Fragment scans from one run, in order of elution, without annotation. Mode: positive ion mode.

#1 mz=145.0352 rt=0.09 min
84.9597 31
97.0076 11
102.9701 5
120.9808 4
121.9662 5
122.0191 100

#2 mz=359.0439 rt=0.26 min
62.9821 10
96.9217 2
132.0031 10
134.0186 5
138.0525 5
146.0186 4
160.0345 3
175.0454 2
189.0610 3
199.9905 19
204.0243 13
226.0061 3
255.0327 8
257.0482 9
269.0482 58
270.0510 3
283.0274 2
287.0585 17
301.0379 14
313.0378 2
315.0533 5
359.0437 100

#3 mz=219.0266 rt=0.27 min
62.9821 7
80.9481 3
82.9450 100
85.0284 6
86.9932 4
90.9767 25
98.9755 3
116.9860 4
159.0506 41
177.0611 25
202.0567 3

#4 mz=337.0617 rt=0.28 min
62.9821 4
80.9480 3
132.0031 17
138.0524 7
140.0681 2
146.0187 5
160.0344 4
164.0294 4
175.0453 9
178.0085 6
203.0765 16
204.0243 29
217.0559 8
221.0527 2
221.0874 7
233.0508 6
235.0667 2
247.0665 7
261.0451 4
265.0638 3
279.0560 16
337.0614 100

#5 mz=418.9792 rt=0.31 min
62.9821 3
71.0288 2
80.9479 14
86.1073 2
96.9217 11
112.8956 7
191.0404 6
199.9903 35
200.9943 3
234.9809 3
255.0324 6
269.0463 3
323.0197 5
359.0413 4
381.0259 100
381.0748 4
382.0275 20
383.0299 11
418.9826 36

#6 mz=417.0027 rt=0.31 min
62.9821 5
80.9481 4
96.9219 4
112.8956 2
199.9905 28
255.0322 11
269.0484 6
323.0207 9
337.0367 5
359.0434 9
381.0256 100
382.0277 6

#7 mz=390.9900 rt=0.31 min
61.0667 2
62.9616 2
80.9480 11
82.9448 3
96.9217 12
164.9312 2
270.8004 2
281.8335 2
300.9954 14
301.9938 3
332.9791 2
359.8391 2
390.9858 100

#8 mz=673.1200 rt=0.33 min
132.0034 4
199.9912 9
203.0766 4
204.0241 9
247.0662 3
279.0564 5
315.0793 72
316.0828 4
337.0617 100
338.0652 4
359.0447 3
381.0254 34

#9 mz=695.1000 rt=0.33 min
80.9479 3
91.9126 5
132.0033 13
138.0533 4
181.0117 3
199.9908 12
203.0766 14
204.0249 23
258.9420 3
269.0480 34
279.0556 6
287.0580 6
301.0384 6
315.0805 17
337.0614 100
338.0656 4
359.0439 95
374.7582 3
400.8594 3
403.0090 31
529.1821 3
695.0998 4

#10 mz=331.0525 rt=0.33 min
56.9653 44
72.9599 7
125.1069 11
142.0173 11
144.0329 7
164.0229 14
172.0279 7
181.0646 9
183.0438 6
199.0751 23
200.0233 5
201.0547 9
217.0857 11
225.0547 65
231.0646 7
243.0651 63
251.0342 5
261.0758 16
269.0443 39
287.0547 100
305.0652 28
331.0510 89

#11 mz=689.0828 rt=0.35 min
182.0422 4
257.0743 3
315.0793 100
316.0836 5
337.0609 3
353.0356 23
396.9941 11

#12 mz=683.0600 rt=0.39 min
69.0562 5
72.0808 10
91.9101 6
315.0802 100
353.0289 8
390.9828 74
408.9848 41
426.9910 10

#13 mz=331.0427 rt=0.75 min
56.9652 37
125.1070 10
142.0175 10
144.0335 7
156.0340 5
164.0230 10
174.0441 6
181.0643 4
182.0338 6
197.0594 4
199.0755 23
200.0234 9
201.0547 9
217.0851 11
225.0546 69
231.0656 9
243.0650 69
251.0331 4
261.0756 16
269.0443 41
287.0545 100
305.0654 37

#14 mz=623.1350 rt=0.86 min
178.0384 5
214.9118 6
223.9679 6
225.0549 9
243.0654 25
287.0548 46
305.0650 24
331.0441 100
393.1757 6

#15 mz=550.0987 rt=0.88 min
50.0738 2
50.9958 2
80.0724 3
146.0601 20
188.0706 100
205.0963 24
302.0189 3
508.6774 3

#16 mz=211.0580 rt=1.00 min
178.0867 9
193.9297 10
211.0566 100

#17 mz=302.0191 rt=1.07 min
54.0079 3
66.0778 4
70.0654 25
71.9294 5
72.9372 13
90.9477 14
97.0758 4
99.0921 4
99.9475 4
112.0995 100
114.9352 5
116.9508 7
124.9529 4
125.9608 4
157.0068 5
166.8634 4
200.0766 3
217.0260 4
230.0007 5
243.0068 5
302.0188 8

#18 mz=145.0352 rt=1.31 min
84.9597 24
97.0077 8
102.9702 7
118.0651 21
120.9808 2
122.0192 100

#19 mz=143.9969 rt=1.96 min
78.9972 3
84.9598 100
97.0076 14
102.9703 27
120.0237 33
120.9809 12
122.0192 37

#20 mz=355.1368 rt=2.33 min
95.9679 6
113.9496 8
124.9469 7
190.1228 17
193.1492 8
247.8656 7
355.1363 100

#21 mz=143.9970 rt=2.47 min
84.9598 100
97.0076 17
102.0131 3
102.9703 25
120.0237 38
120.9809 12
122.0193 47

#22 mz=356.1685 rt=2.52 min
77.9563 3
165.0503 3
180.9124 4
242.2549 4
276.7455 4
356.1689 100

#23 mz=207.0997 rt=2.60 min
64.9539 2
84.9598 100
102.9702 25
120.9808 7
125.9864 7
143.9969 33
155.8233 3
207.0992 91

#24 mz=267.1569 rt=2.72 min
61.0464 2
117.0571 27
118.0603 2
134.1564 1
143.0734 16
187.0634 2
197.9727 2
199.1975 2
224.9738 7
225.9688 67
239.7843 2
248.8452 2
267.1566 100

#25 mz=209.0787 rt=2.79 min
84.9598 100
102.9703 20
105.8466 5
120.9807 7
143.9965 9
149.0599 21

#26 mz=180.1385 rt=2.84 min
56.9653 46
67.9240 1
81.0224 1
97.9914 23
116.0018 22
116.9721 11
123.0680 3
133.1012 1
134.0125 16
139.9884 2
140.0675 5
148.9615 2
155.9738 2
163.1127 2
166.0779 3
180.1382 100

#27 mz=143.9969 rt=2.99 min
84.9598 100
97.0076 19
102.9703 29
120.0236 42
120.9806 11
122.0193 63

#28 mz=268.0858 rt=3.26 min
71.0650 5
72.0955 6
195.1384 8
203.9795 6
227.0592 44
245.0695 100
263.0800 51

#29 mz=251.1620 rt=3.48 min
81.0698 4
98.8565 3
251.1615 100

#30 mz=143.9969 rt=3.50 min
56.9652 2
60.9581 4
78.9973 2
79.0182 6
84.9598 100
88.0232 5
97.0078 17
102.9702 21
120.0236 45
120.9808 13
121.9658 2
122.0192 75

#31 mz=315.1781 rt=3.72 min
59.9138 1
69.0338 2
81.0335 1
91.9110 2
187.2302 2
255.1146 2
269.1296 2
315.1773 100

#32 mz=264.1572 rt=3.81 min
73.1059 4
165.0623 4
232.1691 17
264.1571 100

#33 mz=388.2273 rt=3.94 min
70.9888 3
74.8728 3
76.0216 3
84.8828 3
87.0265 3
95.0855 4
97.0109 14
120.0283 3
162.0217 4
175.0744 3
179.0489 12
185.0993 3
193.1590 3
210.1854 100
211.1882 4
251.1465 18
268.1732 36
285.1975 4
354.1716 6
388.2260 36

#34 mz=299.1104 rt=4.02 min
83.0849 10
185.9612 12
271.1432 58
299.1090 100

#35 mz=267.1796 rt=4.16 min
61.9867 2
62.9191 2
83.0217 16
91.9105 2
129.8644 2
156.0773 2
179.8636 2
207.1469 27
220.9041 2
225.1126 3
267.1786 100

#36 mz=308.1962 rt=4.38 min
65.9268 10
126.0667 12
131.0773 8
148.8082 11
258.8352 10
262.1914 100
262.2169 30
290.2109 72
308.1935 41

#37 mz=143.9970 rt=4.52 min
56.9654 4
60.9581 9
62.9293 3
70.0128 3
78.9973 3
79.0181 29
84.9598 100
88.0232 30
97.0077 22
98.0965 2
102.9703 23
120.0236 38
120.9809 12
121.9660 25
122.0193 85

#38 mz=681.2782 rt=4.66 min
161.0013 7
251.9989 7
299.1383 100
300.1426 11
328.8472 8
429.1653 13

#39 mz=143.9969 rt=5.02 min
56.9653 2
60.9581 7
62.9295 12
79.0181 15
84.9598 100
88.0231 13
97.0075 11
102.9704 27
103.0538 3
103.9557 4
116.0021 2
120.0239 23
120.9649 9
120.9808 12
121.9662 78
122.0193 63

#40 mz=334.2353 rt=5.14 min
91.9110 9
127.0645 9
128.1215 8
316.2656 68
334.2348 100

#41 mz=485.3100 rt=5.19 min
53.9414 3
102.0554 7
184.1331 20
209.1167 6
213.2612 5
250.1270 6
426.7871 5
485.3077 100

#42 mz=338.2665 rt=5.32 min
91.9118 6
124.9650 5
139.1546 6
338.2677 100

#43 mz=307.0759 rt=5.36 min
71.0255 13
85.9053 11
105.0696 25
124.1532 12
223.9619 12
307.0768 100

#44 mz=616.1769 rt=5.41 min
51.9350 2
52.0139 2
54.9778 3
144.1626 3
306.9484 3
383.8054 4
392.3337 3
443.2582 4
468.4919 3
498.1492 14
557.1638 41
558.1656 11
616.1760 100

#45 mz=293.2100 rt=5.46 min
121.1013 6
132.0656 73
160.0603 100
293.2093 31

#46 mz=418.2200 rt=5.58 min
119.0855 100
120.0888 70
121.0922 19

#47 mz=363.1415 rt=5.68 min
51.0255 3
99.0438 16
363.1417 100

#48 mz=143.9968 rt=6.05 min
56.9652 13
60.9581 11
62.9294 14
70.0129 6
79.0180 100
84.9598 80
88.0232 76
97.0077 5
98.0965 3
101.9835 3
102.9703 24
103.9553 5
115.9798 3
120.0235 18
120.9646 7
120.9807 11
121.9661 89
122.0192 53
134.0125 4

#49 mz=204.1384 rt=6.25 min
52.0061 2
56.9652 3
65.0354 2
68.9587 2
71.0810 2
72.9376 5
72.9874 2
77.0528 2
103.9953 2
113.9636 100
131.9742 52
136.0827 2
178.9342 3
199.1167 3
204.1385 71

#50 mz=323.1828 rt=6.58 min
81.0700 4
90.9828 4
211.0574 19
264.9878 22
305.2466 6
323.1828 100

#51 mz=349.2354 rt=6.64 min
56.9187 6
72.8861 8
127.1662 8
298.1651 8
349.2334 100

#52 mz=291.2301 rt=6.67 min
58.9273 5
67.0547 5
93.0698 12
97.1001 5
107.0859 8
121.1014 8
133.1017 8
246.9904 6
291.2293 100

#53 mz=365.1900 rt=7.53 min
70.9582 3
72.9374 3
81.0700 3
83.0857 2
90.9476 3
93.0696 3
95.0851 6
255.2368 2
263.0930 3
276.1830 3
279.1035 14
281.1199 28
283.1362 10
297.1143 4
299.1295 20
301.1457 100
319.1564 79
320.1620 5
324.1633 4
337.1671 8
342.1721 3
347.2957 4

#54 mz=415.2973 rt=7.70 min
81.0700 4
91.9119 3
95.0854 3
105.0697 3
119.0854 20
263.2366 5
266.2852 2
322.3590 3
376.3185 100
377.3219 57
378.3255 11

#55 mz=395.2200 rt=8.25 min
116.9719 35
116.9844 26
130.9997 22
145.0157 27
158.9948 32
167.0365 18
170.9948 18
173.0106 47
174.9902 79
177.0058 43
185.0106 22
187.0262 28
189.0056 72
191.0214 15
199.0264 14
203.0217 24
209.0837 19
313.1661 38
330.1809 21
331.1776 100
349.1880 67
367.1985 14

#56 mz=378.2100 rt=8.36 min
67.8860 2
72.9373 4
81.0702 2
91.9122 4
95.0854 5
112.8689 2
171.1413 2
259.8423 2
333.1504 5
335.1664 42
336.1700 3
337.1820 97
338.1847 12
353.1765 4
355.1932 100
356.1962 13
378.2078 5

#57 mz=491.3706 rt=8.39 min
211.1304 35
212.1336 1
303.2287 3
491.3705 100

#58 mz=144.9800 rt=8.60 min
62.9294 19
103.9555 11
120.9649 3
121.9661 100
144.9821 4

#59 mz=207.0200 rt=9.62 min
115.9641 100
116.9717 5
133.9745 37
156.9903 5
165.9913 7
184.0014 11

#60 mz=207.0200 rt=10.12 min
84.9458 3
115.9641 100
116.9724 5
133.9746 40
156.9907 5
165.9914 7
184.0013 11

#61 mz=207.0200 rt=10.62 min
115.9640 100
116.9723 6
133.9746 35
156.9906 4
165.9911 5
184.0017 11

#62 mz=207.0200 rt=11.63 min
115.9640 100
116.9722 6
133.9745 39
156.9906 3
165.9907 7
184.0012 10

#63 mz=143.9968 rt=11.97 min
56.9653 14
60.9581 9
61.9282 7
62.9294 19
70.0129 8
79.0180 74
84.9598 88
88.0232 57
97.0076 7
98.0964 2
102.9702 26
103.9556 9
116.9719 6
118.9674 4
119.9678 5
120.0234 8
120.9649 31
120.9806 10
121.9661 100
122.0192 36
134.0124 3

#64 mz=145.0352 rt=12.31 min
62.9295 8
84.9598 25
97.0076 9
102.9702 7
103.9555 2
120.9807 3
121.9661 30
122.0192 100
126.9552 2

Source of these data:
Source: Homo sapiens
Acquired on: Q Exactive
Material: blood plasma
Extract: methanol-water (4:1)
Sampling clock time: 8:05
Clinical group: healthy baseline
Time: Visit1
Method: C18 positive mode Q Exactive
Data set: ONR Primary - Human-Plasma
